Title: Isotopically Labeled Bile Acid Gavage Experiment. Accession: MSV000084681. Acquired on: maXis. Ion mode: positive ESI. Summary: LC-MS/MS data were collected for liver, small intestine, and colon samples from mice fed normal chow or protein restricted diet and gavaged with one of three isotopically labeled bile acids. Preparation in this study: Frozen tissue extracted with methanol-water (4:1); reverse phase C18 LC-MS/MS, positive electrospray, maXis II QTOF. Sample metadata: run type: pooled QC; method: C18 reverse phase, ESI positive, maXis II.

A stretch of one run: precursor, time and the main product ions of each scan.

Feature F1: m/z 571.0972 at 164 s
(301.073,100%)|(302.076,15%)|(293.015,15%)|(279.090,7%)|(303.073,4%)

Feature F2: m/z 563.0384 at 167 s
(293.014,100%)|(156.011,19%)|(294.018,12%)|(271.029,10%)|(308.979,8%)|(345.000,7%)|(295.006,6%)|(326.991,5%)|(363.011,5%)|(108.044,5%)|(301.073,4%)|(272.032,4%)

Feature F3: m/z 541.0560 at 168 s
(156.011,100%)|(271.032,67%)|(108.044,18%)|(157.013,9%)|(272.035,9%)|(92.051,6%)|(273.028,4%)|(363.011,3%)

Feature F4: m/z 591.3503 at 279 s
(278.191,100%)|(279.195,29%)|(233.133,14%)|(117.071,3%)|(105.068,3%)|(234.135,3%)|(357.006,3%)

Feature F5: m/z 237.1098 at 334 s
(212.109,100%)|(184.114,89%)|(204.066,41%)|(190.047,32%)|(84.996,25%)|(103.008,16%)|(213.109,11%)|(172.040,10%)|(215.070,10%)|(185.933,8%)|(196.120,8%)|(186.052,8%)|(168.081,8%)|(177.047,8%)

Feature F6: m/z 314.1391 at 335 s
(268.098,100%)|(269.101,40%)|(212.107,21%)|(184.112,8%)|(286.108,6%)|(270.104,5%)|(213.111,4%)

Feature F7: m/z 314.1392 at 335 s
(268.098,100%)|(269.100,45%)|(212.107,31%)|(184.112,15%)|(286.108,6%)|(213.111,5%)|(270.103,5%)|(240.102,3%)

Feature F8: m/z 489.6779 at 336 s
(342.118,100%)|(333.113,65%)|(328.102,55%)|(268.097,50%)|(314.087,29%)|(319.097,28%)|(305.082,12%)|(343.120,11%)|(388.108,9%)|(269.101,9%)|(489.678,9%)|(334.112,8%)|(370.097,6%)|(316.086,6%)

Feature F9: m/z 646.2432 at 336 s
(336.122,100%)|(337.124,22%)|(342.118,13%)|(333.113,10%)|(489.678,8%)|(268.097,5%)|(490.180,5%)

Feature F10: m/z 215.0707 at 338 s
(212.107,100%)|(184.113,92%)|(185.118,20%)|(133.928,11%)|(84.998,10%)|(213.114,9%)|(98.989,7%)|(162.097,7%)|(90.900,7%)|(158.929,6%)|(131.929,6%)|(156.081,6%)|(84.960,6%)|(109.063,6%)

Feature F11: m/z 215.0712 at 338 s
(212.108,100%)|(184.113,61%)|(90.904,49%)|(84.960,26%)|(185.113,20%)|(105.072,20%)|(96.927,16%)|(129.047,14%)

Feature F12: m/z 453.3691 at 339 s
(210.186,100%)|(227.212,25%)|(211.188,18%)|(209.203,5%)|(436.345,5%)|(163.149,4%)|(226.179,4%)|(228.208,3%)

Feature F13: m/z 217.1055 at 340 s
(184.113,100%)|(212.108,99%)|(185.114,16%)|(103.008,15%)|(213.112,13%)|(217.107,10%)|(197.083,10%)|(156.083,10%)|(84.997,9%)|(139.076,8%)|(195.110,8%)|(168.083,8%)|(181.085,8%)|(196.108,8%)

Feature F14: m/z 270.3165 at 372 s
(270.317,100%)|(186.222,22%)|(187.225,3%)|(100.113,2%)|(156.885,2%)

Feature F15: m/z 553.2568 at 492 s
(553.256,100%)|(226.950,15%)|(158.964,10%)|(550.635,10%)|(216.927,8%)|(137.059,7%)|(419.182,7%)|(128.953,6%)|(233.155,6%)|(237.111,5%)|(253.101,5%)

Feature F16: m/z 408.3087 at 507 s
(250.178,100%)|(178.121,53%)|(150.089,35%)|(94.027,30%)|(81.018,29%)|(192.135,25%)|(206.153,23%)|(164.104,19%)|(248.161,14%)|(221.173,13%)|(108.042,11%)|(136.075,11%)|(251.182,10%)|(122.060,9%)

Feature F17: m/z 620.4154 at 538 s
(540.006,100%)|(620.413,39%)|(558.016,34%)|(455.984,25%)|(393.971,23%)|(477.989,21%)|(475.993,19%)|(413.979,14%)|(541.004,12%)|(216.927,10%)|(478.984,10%)|(291.941,10%)|(351.964,9%)|(354.943,9%)

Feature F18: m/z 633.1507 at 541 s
(633.150,100%)|(226.953,6%)|(158.965,3%)|(357.067,3%)|(287.008,1%)|(90.977,1%)|(225.056,1%)|(355.069,1%)|(197.079,1%)|(291.898,1%)|(631.446,1%)|(200.950,1%)|(362.847,1%)|(205.079,1%)

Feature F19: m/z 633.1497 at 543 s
(633.149,100%)|(226.951,10%)|(158.965,5%)|(357.073,3%)|(90.976,2%)|(223.065,1%)|(362.923,1%)|(355.073,1%)|(300.068,1%)|(209.082,1%)|(226.878,1%)|(167.066,1%)|(184.894,1%)|(337.952,1%)

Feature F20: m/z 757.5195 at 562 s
(184.074,100%)|(757.521,21%)|(226.952,19%)|(216.924,9%)|(200.955,6%)|(158.965,5%)|(185.078,4%)|(218.921,4%)|(336.925,3%)|(420.891,3%)|(352.900,3%)

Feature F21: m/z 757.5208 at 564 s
(184.073,100%)|(226.953,21%)|(757.516,17%)|(216.924,6%)|(200.951,4%)|(124.999,4%)|(352.901,4%)|(146.983,3%)|(158.965,3%)|(336.924,3%)|(551.502,3%)

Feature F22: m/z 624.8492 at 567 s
(622.028,100%)|(623.030,15%)|(540.004,10%)|(216.924,8%)|(226.952,7%)|(158.965,5%)|(477.988,4%)|(475.997,4%)

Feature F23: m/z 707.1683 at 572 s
(707.168,100%)|(226.951,3%)|(200.951,2%)|(336.926,1%)|(158.967,1%)|(232.911,1%)|(174.951,1%)|(346.784,1%)

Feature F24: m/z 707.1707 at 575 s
(707.170,100%)|(200.954,38%)|(226.952,34%)|(336.926,18%)|(216.924,13%)|(232.913,8%)|(137.060,8%)|(158.964,7%)|(175.035,6%)|(242.846,6%)|(300.899,6%)|(437.194,6%)|(369.790,5%)|(228.961,5%)

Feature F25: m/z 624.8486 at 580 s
(622.029,100%)|(540.006,15%)|(623.032,13%)|(226.953,10%)|(216.923,7%)|(477.989,7%)|(158.964,6%)|(200.953,5%)|(218.920,3%)|(558.020,3%)|(90.977,3%)

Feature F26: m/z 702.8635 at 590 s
(226.951,100%)|(158.965,22%)|(362.929,14%)|(90.979,7%)|(123.041,6%)|(430.914,5%)|(227.956,4%)|(294.863,4%)|(294.940,3%)|(700.555,3%)|(228.961,3%)|(200.954,3%)|(216.920,3%)

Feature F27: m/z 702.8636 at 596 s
(226.952,100%)|(158.964,36%)|(362.926,20%)|(216.925,6%)|(90.977,5%)|(200.952,5%)|(123.043,4%)|(430.911,4%)|(181.080,3%)|(294.937,3%)|(218.918,3%)|(251.130,3%)|(294.871,3%)

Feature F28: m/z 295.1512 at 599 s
(90.977,100%)|(158.964,33%)|(226.950,17%)|(237.110,11%)|(179.067,11%)|(295.149,8%)|(235.132,6%)|(293.129,6%)|(235.097,5%)

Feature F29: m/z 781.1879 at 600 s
(781.187,100%)|(226.951,6%)|(200.952,3%)|(158.965,3%)|(599.502,2%)|(146.982,1%)|(90.976,1%)|(355.065,1%)|(184.074,1%)|(216.921,1%)|(218.920,1%)|(420.885,1%)|(320.866,1%)|(352.895,1%)

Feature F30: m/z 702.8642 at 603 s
(226.952,100%)|(362.928,19%)|(158.964,18%)|(200.953,8%)|(430.916,8%)|(90.977,8%)|(216.923,7%)|(294.940,5%)|(179.068,4%)|(218.921,3%)

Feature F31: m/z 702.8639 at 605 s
(226.952,100%)|(158.965,18%)|(362.924,14%)|(216.923,9%)|(200.954,9%)|(90.977,9%)|(430.921,6%)|(294.942,5%)|(123.043,4%)|(223.093,3%)

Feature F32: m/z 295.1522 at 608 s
(90.977,100%)|(158.964,44%)|(237.110,18%)|(179.070,13%)|(293.133,11%)|(226.954,9%)|(181.084,6%)|(295.156,6%)|(179.106,6%)|(161.020,5%)

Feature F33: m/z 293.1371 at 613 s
(90.977,100%)|(158.964,32%)|(237.109,24%)|(293.135,11%)|(179.068,11%)|(226.955,8%)|(235.095,7%)|(123.045,6%)|(234.116,5%)|(277.141,5%)|(291.152,5%)

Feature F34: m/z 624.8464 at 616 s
(622.029,100%)|(226.951,42%)|(216.923,27%)|(158.965,16%)|(623.033,14%)|(200.951,12%)|(540.009,8%)|(218.920,7%)|(90.977,5%)|(558.008,5%)|(123.042,4%)|(477.985,3%)|(336.927,3%)

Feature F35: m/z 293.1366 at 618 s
(90.976,100%)|(158.964,47%)|(237.112,18%)|(226.950,14%)|(179.069,12%)|(235.131,7%)|(293.138,6%)|(221.113,6%)

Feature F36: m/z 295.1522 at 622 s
(90.977,100%)|(158.964,30%)|(237.111,21%)|(179.068,13%)|(195.097,8%)|(235.093,5%)|(293.136,4%)|(226.952,3%)

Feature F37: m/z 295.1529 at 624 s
(90.977,100%)|(158.964,32%)|(179.069,21%)|(235.092,12%)|(237.113,12%)|(293.140,12%)|(226.952,11%)|(123.043,10%)|(195.099,9%)|(221.115,8%)|(235.134,6%)|(295.150,6%)

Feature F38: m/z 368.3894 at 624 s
(368.389,100%)|(237.109,13%)|(162.999,8%)|(88.078,5%)|(130.124,5%)|(121.064,4%)|(193.081,4%)|(181.083,4%)|(107.967,4%)|(137.058,4%)|(310.176,4%)|(184.888,4%)|(228.229,3%)|(284.293,3%)

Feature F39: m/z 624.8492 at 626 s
(622.028,100%)|(226.951,41%)|(216.923,32%)|(158.964,21%)|(623.034,17%)|(200.951,10%)|(90.977,9%)|(540.006,8%)|(218.921,6%)|(227.955,6%)|(253.105,4%)|(352.898,3%)|(475.993,3%)|(477.985,3%)

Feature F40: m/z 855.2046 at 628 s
(855.204,100%)|(226.952,48%)|(216.923,24%)|(200.953,20%)|(378.918,14%)|(310.929,14%)|(158.965,12%)|(446.902,10%)|(336.926,9%)|(242.941,8%)|(514.888,7%)|(218.923,7%)|(354.897,6%)|(582.875,6%)

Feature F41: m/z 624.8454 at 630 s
(622.030,100%)|(226.952,55%)|(216.923,45%)|(158.964,22%)|(623.030,14%)|(218.919,14%)|(200.952,13%)|(540.005,12%)|(90.977,9%)|(352.902,6%)|(477.990,5%)|(455.988,4%)|(181.085,3%)

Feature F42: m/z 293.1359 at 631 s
(90.977,100%)|(158.963,32%)|(237.111,17%)|(179.067,13%)|(293.137,8%)|(226.950,8%)|(219.100,4%)|(123.043,4%)

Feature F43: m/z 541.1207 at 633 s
(541.120,100%)|(200.953,25%)|(158.964,3%)|(311.298,3%)|(283.050,2%)|(256.266,2%)|(226.952,2%)|(90.977,2%)|(312.298,2%)|(216.923,2%)|(132.989,2%)|(299.061,1%)|(218.920,1%)|(301.062,1%)

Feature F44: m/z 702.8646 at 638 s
(226.952,100%)|(158.964,25%)|(362.928,19%)|(216.924,11%)|(90.978,9%)|(227.955,5%)|(200.953,4%)|(430.915,4%)|(181.084,3%)

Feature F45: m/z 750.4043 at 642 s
(709.378,100%)|(710.382,56%)|(711.378,53%)|(712.382,19%)|(226.950,13%)|(216.922,12%)|(158.964,4%)|(218.919,4%)|(200.951,4%)

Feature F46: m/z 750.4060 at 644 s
(709.380,100%)|(711.380,52%)|(710.384,43%)|(226.952,19%)|(712.383,18%)|(216.922,17%)|(158.965,5%)|(352.897,4%)|(218.921,4%)|(410.850,3%)|(200.953,3%)

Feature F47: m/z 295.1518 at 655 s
(90.978,100%)|(158.966,52%)|(237.109,19%)|(179.070,14%)|(226.953,14%)|(123.044,9%)|(238.115,7%)|(293.136,7%)|(235.099,5%)|(195.099,5%)|(196.104,4%)|(235.129,4%)

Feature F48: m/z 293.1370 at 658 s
(90.977,100%)|(158.964,31%)|(179.068,17%)|(293.138,9%)|(235.094,9%)|(235.132,7%)|(237.107,7%)|(226.951,6%)|(223.096,6%)|(291.192,6%)

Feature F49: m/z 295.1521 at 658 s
(90.977,100%)|(158.964,34%)|(237.110,19%)|(226.951,15%)|(179.066,14%)|(181.083,6%)|(293.137,6%)|(195.098,5%)|(221.118,5%)|(123.040,4%)|(209.079,4%)|(275.195,4%)

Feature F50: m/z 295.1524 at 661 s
(90.977,100%)|(158.964,40%)|(237.110,30%)|(179.068,14%)|(293.140,10%)|(123.041,10%)|(293.176,7%)|(221.113,7%)|(235.127,6%)|(163.073,5%)

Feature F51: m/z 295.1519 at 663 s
(90.977,100%)|(158.964,34%)|(179.069,11%)|(237.112,11%)|(226.949,9%)|(235.129,8%)|(235.094,7%)|(123.044,7%)|(293.139,6%)|(195.100,5%)|(221.120,5%)|(161.022,4%)|(238.116,4%)|(180.110,3%)

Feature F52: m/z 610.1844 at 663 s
(355.070,100%)|(200.952,32%)|(239.095,29%)|(356.071,29%)|(299.062,29%)|(285.011,25%)|(221.085,22%)|(281.052,16%)|(357.068,16%)|(149.046,12%)|(266.999,12%)|(400.987,11%)|(418.997,9%)|(167.056,9%)

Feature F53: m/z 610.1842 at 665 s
(355.070,100%)|(285.011,39%)|(239.095,38%)|(299.063,37%)|(200.953,37%)|(356.071,35%)|(221.085,29%)|(149.045,21%)|(281.051,21%)|(266.999,20%)|(357.069,20%)|(167.055,14%)|(418.996,13%)|(147.066,12%)

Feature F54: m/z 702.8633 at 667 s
(226.952,100%)|(158.965,25%)|(216.924,14%)|(362.927,13%)|(90.977,7%)|(430.917,7%)|(227.956,5%)|(294.940,5%)|(218.919,3%)

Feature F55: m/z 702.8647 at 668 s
(226.952,100%)|(158.964,32%)|(362.929,11%)|(90.977,8%)|(216.924,7%)|(294.938,7%)|(227.956,6%)|(200.958,4%)|(430.910,4%)

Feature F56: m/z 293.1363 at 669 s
(90.977,100%)|(158.965,30%)|(179.067,18%)|(226.950,8%)|(293.137,8%)|(237.110,7%)|(291.161,7%)|(235.095,4%)|(195.102,4%)

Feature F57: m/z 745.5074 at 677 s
(200.952,100%)|(226.952,71%)|(83.060,48%)|(216.923,47%)|(336.929,40%)|(709.376,29%)|(158.964,21%)|(685.430,20%)|(404.914,17%)|(218.922,13%)|(686.447,11%)|(472.902,10%)|(268.965,9%)|(181.082,8%)

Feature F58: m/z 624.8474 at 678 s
(622.027,100%)|(226.952,86%)|(216.923,46%)|(158.964,45%)|(90.978,18%)|(352.898,16%)|(218.920,15%)|(200.952,15%)|(623.030,14%)|(540.006,12%)|(80.949,9%)|(227.955,8%)|(362.928,7%)|(477.987,5%)

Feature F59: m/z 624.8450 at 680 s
(622.028,100%)|(226.952,85%)|(216.922,50%)|(158.964,33%)|(623.028,15%)|(90.977,13%)|(218.921,13%)|(200.951,13%)|(352.899,10%)|(540.004,8%)|(477.991,7%)|(123.043,5%)|(253.103,4%)|(455.990,4%)

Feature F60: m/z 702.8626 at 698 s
(226.951,100%)|(158.964,35%)|(362.926,15%)|(90.977,8%)|(294.938,7%)|(430.910,6%)|(227.956,6%)|(216.924,6%)|(218.919,3%)|(200.952,3%)

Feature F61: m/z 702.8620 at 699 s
(226.952,100%)|(158.964,28%)|(362.926,12%)|(90.977,8%)|(216.922,7%)|(294.937,6%)|(430.914,5%)|(227.956,5%)|(200.952,4%)

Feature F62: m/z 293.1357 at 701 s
(90.977,100%)|(158.965,33%)|(237.109,24%)|(179.070,17%)|(123.042,12%)|(195.096,7%)|(207.105,4%)|(181.088,4%)|(193.087,4%)|(235.097,4%)|(274.202,4%)

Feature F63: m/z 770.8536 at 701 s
(226.952,100%)|(362.927,25%)|(158.965,21%)|(216.923,14%)|(430.915,11%)|(294.941,6%)|(200.952,6%)|(90.976,6%)|(123.043,5%)|(181.084,4%)|(498.903,4%)|(227.953,4%)|(243.940,3%)

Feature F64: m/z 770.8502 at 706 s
(226.952,100%)|(362.927,18%)|(158.963,12%)|(430.914,8%)|(294.939,6%)|(216.924,6%)|(200.951,4%)|(90.977,4%)|(767.660,3%)|(237.110,3%)

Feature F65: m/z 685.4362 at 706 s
(685.436,100%)|(226.951,49%)|(216.924,46%)|(218.922,17%)|(158.965,14%)|(90.977,7%)|(410.856,6%)|(251.129,5%)|(197.077,5%)|(342.862,5%)|(206.894,4%)|(683.626,4%)|(200.954,4%)|(362.926,4%)

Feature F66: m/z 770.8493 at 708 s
(226.952,100%)|(362.928,17%)|(158.964,17%)|(430.914,11%)|(216.922,8%)|(294.939,7%)|(200.954,5%)|(90.978,4%)|(498.905,4%)|(218.922,3%)|(437.193,3%)|(237.114,3%)

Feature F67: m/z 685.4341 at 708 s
(685.437,100%)|(226.951,51%)|(216.923,48%)|(158.964,15%)|(218.920,13%)|(90.977,9%)|(200.951,9%)|(683.628,6%)|(410.855,6%)|(208.891,5%)|(352.898,5%)|(197.076,4%)|(175.035,4%)|(179.069,4%)

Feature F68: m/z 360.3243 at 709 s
(90.977,100%)|(158.964,62%)|(226.951,23%)|(162.996,4%)

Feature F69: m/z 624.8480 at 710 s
(622.029,100%)|(226.952,87%)|(216.923,67%)|(158.964,54%)|(218.921,18%)|(623.033,17%)|(90.977,17%)|(200.951,14%)|(540.002,13%)|(352.896,8%)|(354.892,4%)|(80.949,4%)|(243.941,4%)|(475.987,4%)

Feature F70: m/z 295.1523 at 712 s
(90.977,100%)|(158.965,36%)|(179.068,16%)|(237.111,12%)|(226.951,9%)|(295.155,8%)|(293.138,5%)|(123.043,5%)|(293.175,5%)|(235.131,4%)|(121.061,3%)|(193.081,3%)|(108.987,3%)

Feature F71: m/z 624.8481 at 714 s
(622.027,100%)|(226.953,100%)|(216.923,56%)|(158.964,55%)|(90.977,23%)|(623.031,15%)|(540.006,15%)|(218.921,15%)|(200.951,14%)|(352.898,9%)|(80.948,7%)|(477.985,7%)|(558.010,7%)|(354.894,6%)

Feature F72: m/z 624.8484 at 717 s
(622.029,100%)|(226.952,73%)|(216.923,60%)|(158.963,50%)|(200.953,22%)|(90.977,19%)|(218.919,15%)|(623.036,13%)|(540.007,11%)|(352.899,9%)|(354.891,5%)|(558.017,5%)|(123.041,4%)|(181.085,4%)

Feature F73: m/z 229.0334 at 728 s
(162.993,100%)|(164.991,60%)|(172.988,51%)|(174.987,31%)|(144.982,6%)|(163.995,5%)|(146.981,4%)|(173.990,3%)

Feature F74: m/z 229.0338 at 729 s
(162.993,100%)|(164.991,59%)|(172.988,49%)|(174.987,30%)|(144.983,7%)|(163.996,5%)|(90.977,4%)|(146.981,3%)|(173.991,3%)

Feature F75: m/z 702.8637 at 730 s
(226.951,100%)|(158.965,23%)|(362.927,15%)|(430.914,7%)|(90.977,7%)|(294.939,5%)|(227.956,4%)

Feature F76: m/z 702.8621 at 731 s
(226.952,100%)|(158.964,28%)|(362.926,10%)|(90.977,9%)|(430.914,5%)|(280.897,4%)|(294.939,4%)|(227.956,3%)
